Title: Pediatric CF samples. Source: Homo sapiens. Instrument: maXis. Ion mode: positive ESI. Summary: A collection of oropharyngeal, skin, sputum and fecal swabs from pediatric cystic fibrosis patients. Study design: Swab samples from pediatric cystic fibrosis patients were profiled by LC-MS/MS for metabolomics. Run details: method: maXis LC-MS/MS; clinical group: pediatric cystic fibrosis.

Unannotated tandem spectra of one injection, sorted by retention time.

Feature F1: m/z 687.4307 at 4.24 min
m/e | rel. int.
133.082 | 100
177.108 | 74
221.135 | 36
687.430 | 22
188.099 | 19
265.161 | 18
89.055 | 18
166.086 | 16
199.121 | 16
175.094 | 12
283.172 | 12
327.200 | 11
678.917 | 10
679.420 | 10
232.128 | 10
243.149 | 10
309.189 | 9
353.217 | 9
144.073 | 7
397.243 | 7
210.115 | 6
219.117 | 6

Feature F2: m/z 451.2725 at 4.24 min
m/e | rel. int.
133.082 | 100
177.109 | 47
89.055 | 39
283.172 | 20
102.063 | 16
221.133 | 15
124.077 | 9
87.040 | 7
166.086 | 7
175.094 | 6
134.088 | 6
144.070 | 6
131.065 | 5
222.137 | 5
239.146 | 5
80.049 | 4
265.159 | 4
111.069 | 4
210.112 | 4
135.097 | 4
262.124 | 4

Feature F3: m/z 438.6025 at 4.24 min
m/e | rel. int.
133.082 | 100
177.108 | 41
89.056 | 21
102.063 | 19
221.136 | 10
174.072 | 9
239.152 | 8
277.083 | 7
166.082 | 7
243.113 | 6
284.136 | 6
436.243 | 5
134.094 | 5
349.188 | 5
303.158 | 5
175.094 | 5
135.079 | 5
262.125 | 5
335.127 | 5
80.055 | 5
341.064 | 5
199.088 | 5

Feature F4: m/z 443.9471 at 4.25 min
m/e | rel. int.
233.076 | 100
133.082 | 40
177.107 | 35
234.076 | 14
283.171 | 12
261.114 | 11
89.053 | 11
131.057 | 10
221.137 | 9
102.065 | 9
188.095 | 8
205.094 | 8
243.154 | 7
134.092 | 7
144.069 | 7
166.087 | 7
124.077 | 6
265.161 | 6
393.204 | 5
262.117 | 5
103.065 | 5
365.939 | 4

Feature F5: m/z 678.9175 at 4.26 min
m/e | rel. int.
365.134 | 100
337.102 | 55
133.082 | 46
177.108 | 39
366.138 | 14
221.136 | 12
89.055 | 10
134.086 | 10
338.103 | 9
175.093 | 7
117.086 | 6
265.159 | 6
283.170 | 6
309.183 | 6
353.210 | 5
131.066 | 5
327.199 | 5
199.123 | 4
178.111 | 4
219.119 | 4
678.909 | 3
367.137 | 3

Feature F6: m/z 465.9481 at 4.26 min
m/e | rel. int.
133.082 | 100
177.110 | 74
89.055 | 39
283.172 | 26
221.136 | 23
102.064 | 17
188.099 | 13
166.087 | 13
144.072 | 12
239.147 | 11
131.061 | 10
175.092 | 9
87.040 | 8
327.197 | 8
124.075 | 7
199.092 | 7
178.112 | 6
265.160 | 6

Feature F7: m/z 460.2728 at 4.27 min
m/e | rel. int.
133.082 | 100
177.109 | 69
89.054 | 33
283.175 | 25
221.136 | 17
166.084 | 11
144.073 | 10
102.064 | 10
178.112 | 9
239.149 | 8
233.082 | 8
124.075 | 8
174.070 | 7
437.240 | 6
249.141 | 6
331.169 | 6
80.049 | 5
419.219 | 5
265.160 | 5
87.036 | 4

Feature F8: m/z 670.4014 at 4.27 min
m/e | rel. int.
133.082 | 100
177.109 | 58
89.055 | 34
221.136 | 17
134.085 | 14
283.171 | 12
166.087 | 12
199.121 | 11
131.066 | 9
188.096 | 9
371.228 | 9
113.056 | 8
175.090 | 8
667.873 | 8
164.102 | 7
325.195 | 7
155.096 | 7
163.073 | 7
668.405 | 7
447.169 | 6
473.280 | 6
210.108 | 6

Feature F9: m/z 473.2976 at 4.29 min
m/e | rel. int.
133.082 | 100
177.109 | 54
89.054 | 47
283.173 | 22
102.063 | 20
239.148 | 13
221.136 | 10
261.100 | 10
87.041 | 10
134.085 | 10
327.198 | 9
166.082 | 9
233.076 | 9
131.055 | 8
175.091 | 8
178.114 | 8
265.163 | 7
144.071 | 7
219.124 | 7
232.121 | 7
188.097 | 6
233.119 | 5

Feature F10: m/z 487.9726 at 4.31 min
m/e | rel. int.
133.082 | 100
177.108 | 49
89.055 | 22
221.136 | 18
283.172 | 16
117.087 | 8
102.063 | 8
265.164 | 7
437.230 | 6
124.077 | 6
210.106 | 5
175.091 | 5
188.096 | 5
393.206 | 5
134.085 | 5
239.144 | 5
178.111 | 5
131.065 | 4
166.085 | 4
155.095 | 4
375.192 | 4
232.123 | 4

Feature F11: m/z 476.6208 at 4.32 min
m/e | rel. int.
133.082 | 100
89.055 | 39
177.108 | 31
87.040 | 16
283.174 | 14
221.138 | 13
124.078 | 13
233.075 | 11
149.057 | 11
102.063 | 10
265.162 | 10
131.065 | 9
142.084 | 8
155.101 | 8
174.073 | 8
251.068 | 6
269.052 | 6
111.058 | 6
338.098 | 6
319.140 | 6
434.012 | 5
268.160 | 5

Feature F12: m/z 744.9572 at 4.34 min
m/e | rel. int.
133.081 | 100
177.108 | 70
221.134 | 25
89.055 | 19
178.111 | 17
283.174 | 16
309.191 | 14
327.196 | 12
175.095 | 11
441.271 | 11
353.219 | 10
239.150 | 10
199.122 | 9
282.186 | 7
265.168 | 7
161.115 | 7
328.200 | 6
481.268 | 6
518.319 | 6
479.260 | 6
573.345 | 6
736.940 | 6

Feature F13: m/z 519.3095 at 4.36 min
m/e | rel. int.
133.082 | 100
177.109 | 53
89.055 | 30
221.136 | 21
283.173 | 17
124.076 | 12
102.064 | 9
134.084 | 8
131.066 | 7
188.099 | 7
80.048 | 6
146.089 | 6
166.084 | 5
175.093 | 5
265.162 | 5
178.113 | 5
155.095 | 4
239.148 | 4
87.039 | 4
144.072 | 4
199.123 | 3
349.182 | 3

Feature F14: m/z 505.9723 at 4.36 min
m/e | rel. int.
133.082 | 100
177.110 | 55
89.056 | 35
221.135 | 15
239.146 | 10
102.064 | 10
146.094 | 9
337.105 | 8
283.174 | 8
175.092 | 8
131.068 | 7
134.085 | 6
155.099 | 6
144.078 | 6
425.148 | 5
503.304 | 5
117.086 | 4
124.077 | 4
391.193 | 4
133.107 | 3
87.041 | 3
223.147 | 3

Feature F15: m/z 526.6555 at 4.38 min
m/e | rel. int.
133.082 | 100
177.110 | 57
89.054 | 23
221.135 | 20
283.174 | 16
124.075 | 10
239.145 | 10
166.084 | 10
146.091 | 9
134.086 | 9
102.064 | 9
178.113 | 8
175.093 | 8
155.094 | 7
131.064 | 7
87.039 | 7
188.100 | 6
117.087 | 6
144.073 | 5
327.202 | 5
168.105 | 5
199.123 | 5

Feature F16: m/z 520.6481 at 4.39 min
m/e | rel. int.
133.082 | 100
177.109 | 50
89.054 | 36
283.173 | 18
124.076 | 16
131.067 | 16
146.090 | 14
221.135 | 13
134.082 | 11
102.061 | 11
87.040 | 9
337.101 | 8
113.054 | 8
199.092 | 7
223.147 | 6
155.092 | 6
159.096 | 6
239.151 | 5
164.100 | 5
199.124 | 5
393.216 | 4
327.192 | 4

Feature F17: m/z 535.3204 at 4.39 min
m/e | rel. int.
133.082 | 100
177.109 | 68
89.054 | 29
221.136 | 19
283.171 | 17
102.064 | 15
124.077 | 13
134.086 | 10
155.095 | 9
175.094 | 7
199.122 | 6
239.143 | 6
87.039 | 6
146.089 | 6
144.071 | 5
117.088 | 5
188.098 | 5
265.159 | 5
166.086 | 5
327.201 | 4
131.066 | 4
111.070 | 4

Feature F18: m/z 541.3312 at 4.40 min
m/e | rel. int.
133.082 | 100
177.108 | 66
89.055 | 29
283.174 | 25
221.137 | 19
124.076 | 13
155.096 | 12
102.064 | 11
265.159 | 8
175.095 | 8
239.146 | 7
146.090 | 7
87.039 | 7
144.071 | 7
166.086 | 6
327.199 | 5
393.200 | 5
188.103 | 5
195.118 | 5
210.110 | 5
437.235 | 4
349.177 | 4

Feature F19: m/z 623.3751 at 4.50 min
m/e | rel. int.
133.082 | 100
177.109 | 71
221.135 | 26
89.055 | 25
124.077 | 19
155.094 | 14
283.172 | 13
146.089 | 9
131.067 | 9
199.123 | 9
175.092 | 8
265.162 | 8
102.062 | 7
309.190 | 7
327.197 | 7
239.145 | 6
178.111 | 6
188.100 | 6
117.088 | 5
164.101 | 5
144.073 | 5
134.085 | 5

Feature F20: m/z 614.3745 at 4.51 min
m/e | rel. int.
133.081 | 100
177.108 | 83
89.055 | 31
221.137 | 29
283.172 | 25
188.099 | 14
199.122 | 13
239.148 | 12
265.162 | 11
175.093 | 10
146.089 | 10
232.123 | 9
124.077 | 9
393.206 | 8
397.240 | 8
166.088 | 7
349.176 | 7
254.140 | 7
525.287 | 7
134.085 | 7
168.103 | 7
219.117 | 6

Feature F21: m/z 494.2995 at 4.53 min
m/e | rel. int.
133.082 | 100
177.109 | 49
89.054 | 33
102.063 | 20
144.071 | 11
221.136 | 10
283.171 | 10
124.078 | 10
239.146 | 9
178.112 | 7
146.090 | 6
87.038 | 6
131.066 | 6
134.085 | 6
265.161 | 6
175.093 | 5
168.102 | 5
111.067 | 4
80.048 | 4
393.201 | 4
327.194 | 4
117.087 | 4

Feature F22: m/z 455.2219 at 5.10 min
m/e | rel. int.
455.222 | 100
247.099 | 25
211.094 | 24
229.090 | 23
267.114 | 22
285.113 | 15
125.094 | 12
286.119 | 11
245.132 | 9
145.097 | 7
231.090 | 6
189.111 | 6
263.074 | 5
249.099 | 5
381.178 | 5
227.125 | 5
223.153 | 5
255.105 | 5
213.074 | 5
237.094 | 5
212.089 | 4
248.100 | 4

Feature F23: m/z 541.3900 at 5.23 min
m/e | rel. int.
133.083 | 100
177.108 | 74
504.309 | 23
89.056 | 23
261.109 | 21
162.109 | 21
146.094 | 19
337.104 | 18
221.133 | 17
201.072 | 16
522.312 | 15
157.046 | 15
525.296 | 13
176.132 | 12
539.211 | 12
332.153 | 11
263.158 | 11
134.085 | 11
327.201 | 10
265.171 | 10
372.199 | 10
222.079 | 10

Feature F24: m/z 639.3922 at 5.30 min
m/e | rel. int.
133.081 | 100
177.109 | 76
337.102 | 51
89.054 | 33
149.055 | 31
146.088 | 23
210.111 | 18
327.197 | 18
283.169 | 14
221.138 | 14
157.081 | 12
393.205 | 12
437.239 | 12
166.088 | 11
338.108 | 11
323.182 | 10
239.143 | 10
263.149 | 10
325.194 | 9
168.109 | 9
178.112 | 9
284.172 | 8

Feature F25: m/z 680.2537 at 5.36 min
m/e | rel. int.
365.134 | 100
337.102 | 46
366.137 | 23
338.106 | 11
133.083 | 7
177.109 | 7
367.136 | 3
221.139 | 3
365.227 | 2
283.171 | 2
89.056 | 2

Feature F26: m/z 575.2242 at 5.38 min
m/e | rel. int.
337.102 | 100
261.109 | 64
365.134 | 43
338.105 | 19
262.111 | 15
366.136 | 7
133.081 | 7
201.122 | 6
367.142 | 5
177.107 | 4
339.102 | 4
233.080 | 4
221.135 | 4
159.112 | 3
219.131 | 3
89.055 | 3
105.029 | 3
119.081 | 3
481.261 | 2
143.079 | 2
227.165 | 2
124.077 | 2

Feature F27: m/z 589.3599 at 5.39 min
m/e | rel. int.
133.083 | 100
177.106 | 94
337.100 | 51
175.093 | 37
277.175 | 36
221.134 | 35
89.053 | 33
283.169 | 25
338.115 | 24
117.086 | 21
199.088 | 20
394.216 | 19
351.171 | 18
239.142 | 18
143.104 | 17
227.124 | 17
232.119 | 16
463.252 | 15
365.138 | 15
587.298 | 15
169.083 | 13
391.193 | 13

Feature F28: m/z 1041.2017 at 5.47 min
m/e | rel. int.
632.412 | 100
632.911 | 82
817.583 | 72
836.551 | 68
837.056 | 65
855.524 | 56
837.556 | 53
633.413 | 37
818.584 | 34
856.534 | 31
838.056 | 23
373.270 | 19
839.559 | 17
633.916 | 14
857.534 | 11
819.585 | 10
426.321 | 10
838.554 | 9
840.554 | 9
355.260 | 7
634.417 | 6
799.573 | 6

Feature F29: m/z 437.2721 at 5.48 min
m/e | rel. int.
355.260 | 100
356.265 | 28
435.273 | 9
427.189 | 7
247.169 | 6
357.272 | 6
401.255 | 5
429.220 | 5
173.127 | 4
409.187 | 4
195.099 | 4
419.279 | 3
338.265 | 3
175.146 | 3
267.100 | 3
337.248 | 2
163.142 | 2
145.097 | 2
434.287 | 2
251.159 | 2
343.137 | 2
379.180 | 2

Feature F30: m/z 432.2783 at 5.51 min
m/e | rel. int.
432.278 | 100
119.078 | 12
227.123 | 12
233.076 | 7
213.167 | 7
217.118 | 7
145.097 | 6
395.250 | 6
200.149 | 6
287.140 | 6
107.085 | 6
105.068 | 6
413.303 | 6
283.027 | 5
149.017 | 5
227.179 | 5
254.196 | 5
193.102 | 5
173.128 | 5
377.230 | 5
124.081 | 5
153.093 | 5

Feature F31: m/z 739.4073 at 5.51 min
m/e | rel. int.
149.056 | 100
165.051 | 97
355.261 | 29
121.025 | 20
373.270 | 19
166.055 | 13
356.263 | 8
295.221 | 8
133.084 | 8
205.118 | 8
353.099 | 7
493.270 | 6
245.154 | 6
279.229 | 6
333.132 | 6
374.287 | 6
135.114 | 5
150.058 | 5
93.065 | 5
337.106 | 5
407.207 | 5
81.028 | 4

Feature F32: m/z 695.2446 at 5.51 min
m/e | rel. int.
353.096 | 100
365.134 | 86
366.136 | 27
354.101 | 19
355.259 | 8
133.085 | 5
356.258 | 5
124.074 | 5
177.110 | 4
355.211 | 4
355.098 | 3
367.125 | 3
525.282 | 3
337.104 | 3
243.096 | 3
338.107 | 3
381.097 | 3
221.133 | 2
163.071 | 2
373.271 | 2
693.406 | 2
461.238 | 2

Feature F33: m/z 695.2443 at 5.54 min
m/e | rel. int.
353.096 | 100
365.132 | 84
133.084 | 27
337.102 | 19
366.140 | 17
177.107 | 13
355.259 | 10
354.101 | 9
89.054 | 9
381.118 | 8
199.129 | 7
393.207 | 6
382.141 | 6
365.190 | 5
135.106 | 5
164.916 | 5
134.084 | 5
367.137 | 4
220.135 | 4
335.219 | 4
159.086 | 4
353.201 | 4

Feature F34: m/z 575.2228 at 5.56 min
m/e | rel. int.
337.102 | 100
261.109 | 46
365.132 | 41
338.103 | 23
133.083 | 9
262.112 | 8
89.054 | 8
366.134 | 7
335.212 | 3
337.189 | 3
437.237 | 3
191.140 | 2
177.111 | 2
331.178 | 2
381.191 | 2
435.237 | 2
573.302 | 2

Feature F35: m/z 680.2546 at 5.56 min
m/e | rel. int.
365.134 | 100
337.102 | 50
366.136 | 21
353.097 | 13
338.106 | 9
133.081 | 3
367.113 | 3
354.099 | 2
177.109 | 2

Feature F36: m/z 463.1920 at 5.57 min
m/e | rel. int.
463.192 | 100
347.106 | 35
233.076 | 14
348.115 | 9
95.077 | 5
243.083 | 3
271.108 | 3
220.025 | 3
460.269 | 2
272.009 | 2
385.210 | 2
145.100 | 2
195.060 | 2
133.101 | 2
121.098 | 2
160.983 | 2
163.062 | 2
285.118 | 2
349.105 | 2
244.091 | 2
349.314 | 2
357.245 | 2

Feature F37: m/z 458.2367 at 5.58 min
m/e | rel. int.
149.055 | 100
162.107 | 25
163.071 | 11
125.090 | 11
227.123 | 11
400.168 | 10
253.136 | 9
150.062 | 9
105.028 | 8
163.115 | 8
127.071 | 7
271.153 | 6
389.193 | 6
105.064 | 5
159.059 | 5
401.227 | 5
241.051 | 4
207.134 | 4
245.137 | 4
423.231 | 4
79.054 | 4
181.121 | 4

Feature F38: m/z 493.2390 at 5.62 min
m/e | rel. int.
493.237 | 100
467.263 | 19
431.251 | 17
395.223 | 10
449.255 | 10
249.105 | 10
413.232 | 9
491.297 | 4
355.229 | 3
125.054 | 3
124.082 | 3
305.138 | 3
413.280 | 3
414.922 | 3
474.303 | 3
299.224 | 3
245.131 | 3
310.133 | 3
215.027 | 3
215.058 | 3
290.094 | 3
247.166 | 2

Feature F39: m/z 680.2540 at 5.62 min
m/e | rel. int.
365.134 | 100
337.102 | 63
366.137 | 29
353.097 | 22
338.105 | 10
367.117 | 6
354.100 | 4
221.137 | 2
339.109 | 2

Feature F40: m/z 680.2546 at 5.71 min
m/e | rel. int.
365.135 | 100
337.103 | 54
366.136 | 23
338.106 | 11
177.109 | 5
133.081 | 4
243.098 | 2

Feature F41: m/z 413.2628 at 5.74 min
m/e | rel. int.
413.268 | 100
353.199 | 27
235.128 | 19
313.199 | 15
177.032 | 13
215.195 | 11
235.045 | 11
258.914 | 11
335.176 | 11
190.963 | 10
274.056 | 10
164.114 | 10
175.116 | 9
219.086 | 9
185.060 | 9
223.075 | 9
359.213 | 9
300.199 | 9
354.196 | 9
250.154 | 9
393.067 | 9
223.146 | 9

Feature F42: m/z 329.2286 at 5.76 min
m/e | rel. int.
149.056 | 100
105.029 | 90
91.046 | 7
95.084 | 7
93.063 | 7
293.210 | 6
318.200 | 5
179.003 | 5
125.053 | 5
123.069 | 5
109.088 | 5
131.078 | 5
131.120 | 5
107.085 | 5
152.107 | 5
202.120 | 5
159.113 | 5
281.076 | 5
152.069 | 4
189.092 | 4
131.052 | 4
273.169 | 4

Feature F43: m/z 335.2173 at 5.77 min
m/e | rel. int.
149.055 | 100
105.030 | 72
150.063 | 30
227.138 | 15
333.242 | 14
106.030 | 13
111.078 | 12
138.088 | 11
113.059 | 9
136.102 | 9
125.054 | 9
151.051 | 9
181.119 | 9
222.936 | 9
77.034 | 8
95.083 | 8
109.067 | 8
141.089 | 8
286.057 | 8
284.061 | 8
221.094 | 8
107.040 | 8

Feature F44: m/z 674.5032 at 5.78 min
m/e | rel. int.
163.072 | 100
365.137 | 73
133.082 | 58
177.109 | 54
337.100 | 47
175.129 | 46
149.055 | 30
117.088 | 27
359.145 | 23
221.131 | 20
124.075 | 17
283.172 | 14
159.097 | 14
333.211 | 12
164.075 | 12
291.215 | 11
87.040 | 11
134.087 | 10
89.054 | 10
233.177 | 10
657.460 | 9
187.088 | 9

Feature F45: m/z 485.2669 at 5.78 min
m/e | rel. int.
162.110 | 100
324.156 | 12
431.313 | 10
233.071 | 9
485.269 | 8
163.113 | 8
427.201 | 8
103.035 | 7
296.166 | 7
211.163 | 7
413.309 | 7
195.141 | 6
291.195 | 6
426.190 | 6
183.074 | 6
251.141 | 6
303.078 | 6
209.051 | 5
482.297 | 5
424.239 | 5
124.075 | 5
149.053 | 5

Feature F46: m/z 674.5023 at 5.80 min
m/e | rel. int.
365.133 | 100
117.086 | 50
133.081 | 42
359.140 | 38
177.110 | 28
163.072 | 26
149.056 | 26
337.107 | 18
89.054 | 15
578.348 | 11
175.104 | 11
657.484 | 11
99.041 | 10
175.125 | 10
221.135 | 10
150.057 | 10
360.141 | 9
453.246 | 9
313.170 | 8
233.172 | 8
111.114 | 8
479.239 | 8

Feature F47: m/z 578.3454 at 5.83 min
m/e | rel. int.
337.103 | 100
365.134 | 53
338.106 | 52
261.107 | 42
578.341 | 33
366.137 | 22
262.107 | 11
133.081 | 10
265.137 | 10
267.155 | 9
227.127 | 8
213.111 | 8
355.213 | 8
339.106 | 7
177.111 | 6
189.112 | 6
188.063 | 5
125.093 | 5
263.154 | 5
89.057 | 5
575.315 | 5
367.136 | 4

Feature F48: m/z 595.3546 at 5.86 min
m/e | rel. int.
133.081 | 100
177.109 | 78
337.104 | 68
279.152 | 34
593.342 | 32
89.054 | 21
178.111 | 21
338.106 | 20
124.074 | 19
283.166 | 19
279.192 | 18
146.090 | 15
280.160 | 13
175.100 | 12
177.086 | 11
365.135 | 11
280.187 | 11
401.195 | 9
199.085 | 9
371.237 | 9
238.168 | 9
413.266 | 9

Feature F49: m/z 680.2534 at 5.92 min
m/e | rel. int.
365.134 | 100
337.104 | 49
366.137 | 22
338.108 | 6
177.106 | 4
309.252 | 3
133.083 | 3
677.435 | 2

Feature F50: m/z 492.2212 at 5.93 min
m/e | rel. int.
149.056 | 100
193.082 | 14
105.029 | 14
150.061 | 11
431.248 | 9
163.071 | 9
149.019 | 8
447.243 | 5
429.229 | 5
193.046 | 5
106.033 | 4
430.232 | 3
465.252 | 3
309.267 | 3
466.255 | 3
119.084 | 2
235.128 | 2
489.285 | 2
411.214 | 2
490.292 | 2

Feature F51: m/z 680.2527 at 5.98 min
m/e | rel. int.
365.134 | 100
337.102 | 61
366.137 | 21
338.108 | 14
133.081 | 3
678.449 | 3
677.442 | 3

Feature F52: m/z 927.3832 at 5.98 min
m/e | rel. int.
927.382 | 100
867.355 | 16
923.004 | 13
924.014 | 8
426.236 | 7
233.074 | 6
133.082 | 6
337.099 | 6
546.273 | 5
868.362 | 5
617.337 | 4
288.189 | 4
275.162 | 4
807.351 | 4
393.098 | 4
547.331 | 3
460.240 | 3
171.098 | 3
316.279 | 3
319.169 | 3
565.268 | 3
183.097 | 3

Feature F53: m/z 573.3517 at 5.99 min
m/e | rel. int.
337.103 | 100
261.107 | 42
365.134 | 40
227.126 | 13
338.107 | 12
387.236 | 7
177.108 | 7
245.139 | 6
366.137 | 6
133.084 | 5
275.197 | 4
233.078 | 4
262.113 | 3
399.232 | 3
557.325 | 3
210.115 | 3
369.224 | 3
539.323 | 3
189.106 | 3
415.231 | 3
283.176 | 2
89.055 | 2

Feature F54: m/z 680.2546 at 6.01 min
m/e | rel. int.
365.134 | 100
337.102 | 58
366.139 | 26
338.104 | 10
365.094 | 7
177.108 | 5
367.143 | 3
677.442 | 3
339.109 | 2

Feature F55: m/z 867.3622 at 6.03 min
m/e | rel. int.
867.363 | 100
807.346 | 14
135.077 | 6
365.206 | 5
367.215 | 5
485.251 | 4
337.105 | 4
133.089 | 4
426.234 | 4
534.316 | 3
366.212 | 3
687.308 | 3
232.119 | 3
267.158 | 3
808.347 | 3
381.727 | 3
245.175 | 3
472.668 | 3
605.313 | 3
322.166 | 3
327.206 | 3
307.185 | 3

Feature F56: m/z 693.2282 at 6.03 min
m/e | rel. int.
337.103 | 100
338.105 | 20
379.115 | 20
133.081 | 14
177.111 | 7
89.056 | 6
365.130 | 6
221.136 | 6
380.122 | 5
283.173 | 5
235.117 | 4
372.212 | 4
365.099 | 4
339.114 | 4
337.229 | 3
472.193 | 3
111.068 | 3
175.093 | 3
577.082 | 3
391.191 | 3
381.125 | 3
419.227 | 3

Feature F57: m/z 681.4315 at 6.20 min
m/e | rel. int.
365.133 | 100
337.102 | 44
415.279 | 29
366.138 | 23
433.288 | 18
381.129 | 11
338.107 | 10
416.284 | 8
133.082 | 8
357.272 | 4
358.282 | 4
177.109 | 4
211.202 | 4
321.107 | 4
434.293 | 4
367.135 | 3
367.204 | 3
397.267 | 3
144.073 | 2
283.167 | 2
221.139 | 2
359.278 | 2

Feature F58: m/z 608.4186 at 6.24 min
m/e | rel. int.
357.276 | 100
358.280 | 34
608.418 | 21
412.271 | 16
449.258 | 9
467.267 | 7
412.772 | 7
599.915 | 5
403.765 | 5
431.246 | 5
133.079 | 4
421.275 | 4
403.266 | 4
195.136 | 3
413.278 | 3
359.284 | 3
365.137 | 3
181.118 | 3
421.781 | 3
600.412 | 3
590.412 | 2
283.170 | 2

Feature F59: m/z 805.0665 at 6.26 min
m/e | rel. int.
415.280 | 100
608.418 | 32
357.277 | 29
608.920 | 28
433.290 | 28
410.324 | 20
416.284 | 17
609.421 | 12
375.287 | 9
358.279 | 8
411.328 | 6
434.295 | 6
785.591 | 5
609.925 | 3
376.289 | 2
786.595 | 2
599.412 | 2

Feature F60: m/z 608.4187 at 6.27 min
m/e | rel. int.
357.276 | 100
358.278 | 29
608.417 | 10
449.255 | 10
467.267 | 9
431.246 | 9
133.083 | 8
412.771 | 7
403.262 | 6
359.287 | 6
339.267 | 4
177.110 | 4
599.406 | 4
412.269 | 4
403.768 | 4
599.914 | 4
337.105 | 4
365.132 | 4
421.269 | 4
394.260 | 3
590.410 | 3
413.269 | 3
